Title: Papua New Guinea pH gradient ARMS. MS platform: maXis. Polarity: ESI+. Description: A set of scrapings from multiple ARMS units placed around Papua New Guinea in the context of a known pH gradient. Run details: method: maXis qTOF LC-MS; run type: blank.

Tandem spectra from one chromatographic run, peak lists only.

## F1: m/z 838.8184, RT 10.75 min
strong (>30%): 226.921 362.878 430.858 498.838
medium (5-30%): 47.954 158.943 227.922 228.928 294.900 352.851 363.891 364.879 398.880 431.854 432.859 437.124 499.839 500.229 566.813 567.822 634.790 699.815 702.830 709.735
weak (<5%): 167.052 635.847 703.792 770.761

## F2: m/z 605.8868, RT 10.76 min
strong (>30%): 158.944 200.925 226.921 265.931 336.879
medium (5-30%): 129.972 132.960 159.953 173.057 203.044 210.161 240.078 243.918 249.117 289.058 300.884 306.913 337.983 402.777 434.831 447.853 462.299 469.262 538.760 545.391 570.771 603.381 604.342

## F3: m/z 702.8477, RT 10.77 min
strong (>30%): 226.902 362.847
medium (5-30%): 158.930 227.906 294.875 430.825
weak (<5%): 228.905 256.903 295.029 416.232 498.791 601.353

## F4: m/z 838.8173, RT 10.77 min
strong (>30%): 226.903 362.848 430.823 498.792
medium (5-30%): 158.928 227.907 270.912 284.048 294.873 362.170 363.848 431.823 432.814 469.208 497.201 499.806 566.763 589.742 634.750 640.981 702.695 799.679
weak (<5%): 173.041 311.863 361.197 431.327 703.717 771.706

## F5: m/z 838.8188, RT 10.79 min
strong (>30%): 226.883 362.815 430.783 498.749
medium (5-30%): 230.272 294.850 363.823 367.715 431.775 434.410 472.767 566.714 770.619
weak (<5%): 90.951 150.081 227.885 228.895 230.895 235.056 299.047 430.846 432.797 432.830 497.771 500.741 556.896 617.265 770.728

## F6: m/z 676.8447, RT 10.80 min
strong (>30%): 200.891 226.880 336.826 404.798
medium (5-30%): 227.893 265.877 268.862 268.898 270.896 312.832 337.128 362.818 364.810 366.793 379.802 389.092 401.822 404.945 430.774 446.741 447.759 469.786 472.758 474.758 500.746 514.739 674.611 675.263

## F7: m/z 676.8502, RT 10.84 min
strong (>30%): 226.935 265.943 336.904 404.881
medium (5-30%): 155.054 171.974 174.931 266.944 268.934 270.962 309.114 333.917 335.290 362.891 363.915 378.882 401.906 403.919 405.879 469.886 470.920 472.865 474.893 515.838 571.841 608.834 634.855 653.816

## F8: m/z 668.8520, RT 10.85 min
strong (>30%): 226.935 362.899 566.847 634.836
medium (5-30%): 158.949 193.072 227.936 228.944 265.938 282.053 294.917 296.300 363.887 394.866 396.859 401.228 412.827 430.030 430.885 447.892 467.075 474.880 498.864 583.839 599.333 628.832 639.834 667.349

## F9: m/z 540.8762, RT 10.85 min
strong (>30%): 200.938
medium (5-30%): 129.983 132.967 133.974 134.009 134.990 158.952 158.977 197.964 201.943 201.966 202.951 207.037 226.934 243.924 257.259 265.955 270.966 282.297 286.354 291.921 298.895 336.908 351.209 415.890 481.473 521.568 538.555

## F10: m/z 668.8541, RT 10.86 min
strong (>30%): 158.979 226.977 362.965 430.962 498.953 566.953
medium (5-30%): 216.953 244.943 257.970 289.199 294.972 333.978 336.978 341.028 363.008 423.317 483.248 502.923 567.957 630.945 634.865 634.930 634.976 634.983 635.939 636.933 637.576 666.708

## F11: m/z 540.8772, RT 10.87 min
strong (>30%): 200.974
medium (5-30%): 130.002 135.014 158.981 197.094 197.991 204.870 226.977 243.963 253.128 254.313 265.997 267.142 271.008 283.319 292.897 294.978 310.961 311.105 315.222 362.986 364.265 405.178 447.232 465.347 475.391 538.651 539.324

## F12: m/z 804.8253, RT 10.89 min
strong (>30%): 158.979 226.973 362.961 430.962 498.949 702.926
medium (5-30%): 218.941 224.137 265.997 294.964 295.967 355.933 364.957 393.335 394.346 431.964 446.942 500.956 541.447 578.479 598.898 598.940 603.141 634.918 634.951 673.932 761.353 763.656

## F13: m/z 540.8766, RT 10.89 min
strong (>30%): 158.979 200.972 226.977
medium (5-30%): 107.973 129.997 135.013 136.061 160.973 175.972 201.981 211.061 257.284 263.153 265.990 266.990 270.992 277.219 279.108 321.088 327.258 378.951 379.955 453.301 469.374 497.372 515.023 538.633 539.273

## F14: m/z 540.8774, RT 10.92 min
strong (>30%): 200.973
medium (5-30%): 90.982 107.981 130.000 135.011 158.979 169.062 193.136 226.976 228.075 230.962 238.139 266.987 268.967 268.997 282.296 287.345 301.334 311.211 332.900 336.202 339.190 387.269 472.268 505.856 520.631 538.628 538.661

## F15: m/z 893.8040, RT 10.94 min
strong (>30%): 226.984
medium (5-30%): 158.985 265.792 266.001 294.985 296.995 334.003 362.975 381.163 416.011 417.393 430.981 431.972 461.655 469.988 511.973 537.991 566.993 597.700 608.973 622.918 624.926 634.974 685.527 692.942 760.914 760.952 890.909

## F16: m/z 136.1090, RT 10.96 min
strong (>30%): 121.094
medium (5-30%): 91.045 91.060 93.060 93.075 94.070 103.059 104.051 106.069 107.074 118.070 119.078 120.086 122.095 134.104 134.124
weak (<5%): 108.078 120.013 123.054

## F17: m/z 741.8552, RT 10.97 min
strong (>30%): 200.961 226.961 265.971 336.942
medium (5-30%): 209.134 243.944 268.953 285.103 307.986 333.967 352.939 362.943 385.252 401.960 404.926 413.284 420.905 430.934 432.019 472.138 472.919 498.908 514.886 540.367 569.935 570.900 602.956 640.861

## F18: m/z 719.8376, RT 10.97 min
strong (>30%): 226.963 243.951 294.950
medium (5-30%): 106.950 158.971 200.962 242.897 242.936 260.138 265.981 266.975 267.128 267.173 273.156 362.947 376.965 378.940 401.961 430.930 446.993 447.923 448.924 461.226 502.912 537.927 540.928 598.897 681.386

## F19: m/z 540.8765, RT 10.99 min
strong (>30%): 200.952
medium (5-30%): 129.987 130.989 158.961 173.018 179.033 189.046 197.981 205.119 221.979 226.950 242.913 243.925 254.141 263.128 265.950 268.857 270.966 279.155 282.319 300.911 339.138 343.186 346.138 362.919 378.981 497.270 505.322

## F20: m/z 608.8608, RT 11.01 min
strong (>30%): 200.951 336.927 404.911
medium (5-30%): 135.062 158.966 226.950 227.950 235.127 265.961 268.966 270.981 271.968 338.957 340.006 351.175 362.929 401.940 430.909 447.930 466.245 466.928 472.905 479.762 514.899 537.939 582.878 605.369 607.325

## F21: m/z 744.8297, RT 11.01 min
strong (>30%): 336.924 362.926 401.936 404.916 430.912 472.906 540.885
medium (5-30%): 158.961 200.957 226.948 243.925 265.965 337.917 349.283 402.937 431.941 447.894 469.944 473.925 525.858 541.894 608.872 610.915 654.955 676.858 702.910 718.866 741.674

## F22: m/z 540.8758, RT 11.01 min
strong (>30%): 200.953
medium (5-30%): 127.003 129.985 158.963 194.046 197.976 205.118 226.953 242.926 242.951 243.942 265.952 266.984 268.943 270.974 282.318 283.322 292.153 335.186 339.184 436.486 437.480 460.427 473.228 493.543 537.556 537.606 538.592

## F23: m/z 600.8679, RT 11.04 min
strong (>30%): 226.952 362.927 430.913
medium (5-30%): 90.975 120.989 129.986 158.962 200.956 227.954 259.906 263.121 268.949 294.950 299.183 310.911 326.903 336.924 362.894 363.924 387.192 397.905 431.920 432.934 465.201 498.901 498.933 570.862 599.357

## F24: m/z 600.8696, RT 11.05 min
strong (>30%): 226.950 430.916
medium (5-30%): 88.097 158.965 218.917 227.021 227.155 227.956 243.946 259.919 260.921 284.168 289.158 294.939 310.918 354.898 355.074 362.102 362.925 396.890 397.112 431.910 434.736 447.926 498.910 561.010 566.905 567.894

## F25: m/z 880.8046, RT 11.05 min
strong (>30%): 226.954 741.857
medium (5-30%): 197.976 217.104 243.027 265.968 276.934 294.930 362.925 364.945 404.915 447.914 472.908 511.939 540.891 568.915 605.893 608.885 609.803 610.918 634.867 720.851 742.883 744.849 744.891 745.863 746.880 877.711

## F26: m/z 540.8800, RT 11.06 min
strong (>30%): 200.954
medium (5-30%): 129.987 135.007 158.963 174.952 175.957 197.975 198.972 201.957 226.953 227.951 242.950 247.957 265.963 270.170 273.188 278.188 294.209 302.072 336.932 411.227 470.378 475.337 501.055 520.580 538.339 538.588 539.272

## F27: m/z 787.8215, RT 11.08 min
strong (>30%): 158.964 226.952 242.928 362.925 378.918 447.910 469.932 566.879
medium (5-30%): 197.976 227.951 269.993 271.982 352.920 401.940 404.922 406.193 441.019 472.890 498.913 499.434 511.911 513.389 595.889 605.925 608.866 610.057 634.883 742.642

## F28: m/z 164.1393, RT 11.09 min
strong (>30%): 134.096 135.103 149.119
medium (5-30%): 93.069 94.076 107.083 108.080 118.062 120.080 121.081 122.099 132.083 136.108 148.108 148.881 150.124 151.062 164.140

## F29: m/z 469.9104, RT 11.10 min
strong (>30%): 107.968 129.988 197.979 200.952
medium (5-30%): 130.986 132.986 151.968 158.962 198.959 243.945 265.972 295.182 365.194

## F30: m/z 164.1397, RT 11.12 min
strong (>30%): 134.096 135.102
medium (5-30%): 91.055 108.084 120.081 121.091 132.078 136.107 146.103 147.103 148.106 148.138 149.118 150.082 150.124
weak (<5%): 124.898 149.824

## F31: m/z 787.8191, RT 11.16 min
strong (>30%): 158.962 226.950 362.915 430.909 447.907
medium (5-30%): 196.100 265.108 265.963 294.939 307.939 310.922 336.180 364.944 378.904 379.919 400.239 401.953 429.250 431.906 459.076 515.895 517.057 570.857 600.844 605.905 606.905 608.853 786.021

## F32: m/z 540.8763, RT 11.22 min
strong (>30%): 158.960 200.951
medium (5-30%): 106.950 129.987 131.989 134.018 150.067 153.986 202.952 208.071 226.949 239.966 242.913 270.966 282.308 286.313 287.307 297.108 303.173 309.029 339.248 362.924 465.288 498.309 502.494 538.581 538.596 538.642

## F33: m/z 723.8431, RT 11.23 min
strong (>30%): 226.948
medium (5-30%): 158.960 200.959 226.991 227.954 265.962 266.964 270.977 338.926 351.266 362.921 401.937 430.914 431.914 447.902 448.895 467.222 472.961 498.905 514.896 516.957 566.872 566.886 608.850 646.033 676.865 685.433 721.586

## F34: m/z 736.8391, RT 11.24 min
strong (>30%): 226.951 362.920 430.911 498.898 566.884
medium (5-30%): 107.964 133.087 158.958 176.970 289.146 294.940 327.898 336.916 338.934 363.916 378.908 379.156 401.232 431.915 431.946 435.375 472.928 503.013 540.882 591.376 634.866 702.859 733.403

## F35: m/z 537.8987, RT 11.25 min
strong (>30%): 129.986 158.963 200.950
medium (5-30%): 120.984 123.039 130.869 132.986 195.092 197.976 220.139 221.982 226.950 265.961 266.952 266.991 286.307 298.916 310.929 319.124 332.211 334.158 385.182 399.157 399.193 453.792 520.581 521.594 535.305

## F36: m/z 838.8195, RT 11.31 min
strong (>30%): 226.953 362.929 430.918 498.904
medium (5-30%): 294.940 295.946 363.928 407.957 431.916 566.886 567.899 634.874 666.840 702.870
weak (<5%): 173.081 200.948 227.957 228.958 265.977 310.904 379.927 434.263 495.436 502.710 634.940 651.892 698.069 728.830

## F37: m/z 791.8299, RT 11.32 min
strong (>30%): 226.951 362.926 430.918
medium (5-30%): 135.007 271.940 333.951 393.054 422.876 431.179 433.903 469.921 472.919 488.871 489.359 502.884 517.158 518.911 537.906 566.889 598.825 634.899 651.877 655.245 677.044 710.359 711.054 711.399 789.707

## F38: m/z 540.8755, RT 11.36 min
strong (>30%): 200.952 243.938
medium (5-30%): 94.062 129.987 135.002 158.961 174.941 175.955 197.972 201.819 202.815 226.953 227.130 252.125 263.132 308.212 310.909 340.152 351.182 359.009 402.972 448.892 464.359 467.280 521.590 538.580 539.272 539.361

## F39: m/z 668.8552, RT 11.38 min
strong (>30%): 226.952 362.928 430.914 566.891
medium (5-30%): 62.991 150.139 158.967 227.953 228.957 243.939 244.953 283.261 294.934 363.958 364.251 409.177 425.323 431.908 465.205 494.963 498.900 500.912 529.204 556.875 634.880 635.872 660.805 666.490

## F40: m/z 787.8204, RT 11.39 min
strong (>30%): 226.951 379.912
medium (5-30%): 90.978 137.016 227.954 228.957 243.939 265.978 294.935 311.935 312.934 378.907 393.291 404.898 430.919 434.878 446.892 447.914 469.922 498.898 515.757 540.897 566.885 595.892 612.845 669.180 709.382 770.853

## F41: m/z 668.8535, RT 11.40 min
strong (>30%): 226.951 362.930 430.913
medium (5-30%): 93.096 158.970 227.953 264.941 265.971 270.978 277.185 279.133 294.938 295.093 313.026 357.149 382.879 394.896 398.885 420.886 447.322 465.214 498.908 503.890 515.902 566.899 570.865 625.046 634.848

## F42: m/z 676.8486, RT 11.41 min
strong (>30%): 200.953 226.956 362.918 401.946 404.921 469.933
medium (5-30%): 90.973 106.945 129.987 158.963 201.958 207.995 226.986 242.923 265.961 270.984 292.960 305.167 312.037 333.945 336.926 339.034 366.930 378.952 406.964 472.899 474.017 651.827

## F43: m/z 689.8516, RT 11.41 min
strong (>30%): 226.952 265.964 362.924 420.891
medium (5-30%): 186.120 200.950 227.959 270.973 280.165 284.905 294.930 321.244 361.196 401.945 418.974 421.037 430.920 469.926 472.899 482.919 485.902 485.942 489.885 498.902 608.897 673.869 676.847 682.826

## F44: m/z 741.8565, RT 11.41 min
strong (>30%): 200.953 226.950 265.960 404.919 472.898
medium (5-30%): 89.996 129.987 158.962 200.986 216.930 226.980 243.017 265.991 294.937 301.064 309.199 336.923 353.091 362.925 370.197 400.197 401.936 418.986 469.918 470.937 515.902 540.891 566.891

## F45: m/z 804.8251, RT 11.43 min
strong (>30%): 226.952 362.926 566.886
medium (5-30%): 158.967 218.934 227.951 242.918 265.966 275.713 294.946 325.051 363.928 394.782 413.266 430.911 432.939 498.899 499.904 576.456 586.925 634.877 635.925 666.862 692.843 702.863 709.390 770.849 770.913

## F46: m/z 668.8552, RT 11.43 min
strong (>30%): 226.953 362.927 430.913
medium (5-30%): 158.964 159.006 200.955 227.956 294.937 326.880 363.934 367.037 394.869 395.890 404.893 420.870 431.902 468.883 498.901 511.833 566.891 567.906 583.502 612.171 634.881 635.880 666.358 666.452 666.605

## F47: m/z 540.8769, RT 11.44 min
strong (>30%): 200.954 226.951 538.583
medium (5-30%): 129.983 158.965 197.978 199.977 215.058 227.949 239.915 243.939 260.949 265.959 278.183 293.141 294.949 295.052 295.151 302.216 310.173 334.004 343.221 368.889 371.239 402.838 523.197 539.187 539.335

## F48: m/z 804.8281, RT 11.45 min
strong (>30%): 226.952 362.930 430.910 566.882 702.847
medium (5-30%): 158.961 159.964 242.924 281.934 294.940 421.908 431.934 447.895 461.407 462.866 498.897 498.989 525.321 530.850 540.885 542.932 557.056 567.874 634.876 666.981 669.167 770.848 771.908

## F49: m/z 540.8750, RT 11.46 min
strong (>30%): 129.986 200.951
medium (5-30%): 135.003 136.001 158.959 160.970 185.171 197.973 201.955 203.226 203.980 226.953 237.146 253.864 265.967 280.126 283.316 335.023 356.962 360.811 415.271 481.294 491.782 508.777 511.748 512.208 519.159 538.597

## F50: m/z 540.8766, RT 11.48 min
strong (>30%): 200.969 226.975 265.983 336.949 538.638
medium (5-30%): 135.015 158.976 173.086 228.982 242.940 263.154 268.900 268.960 275.186 310.008 323.210 337.012 337.960 362.948 364.964 379.938 381.155 396.261 404.949 430.941 447.935 469.964 516.255

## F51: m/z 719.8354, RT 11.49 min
strong (>30%): 158.975 226.970 242.947 362.950 379.952
medium (5-30%): 135.008 175.048 200.965 209.093 218.935 223.129 243.968 249.184 265.977 310.945 311.951 336.954 378.946 380.949 383.330 387.033 404.941 441.333 448.908 498.934 532.893 573.228 626.923
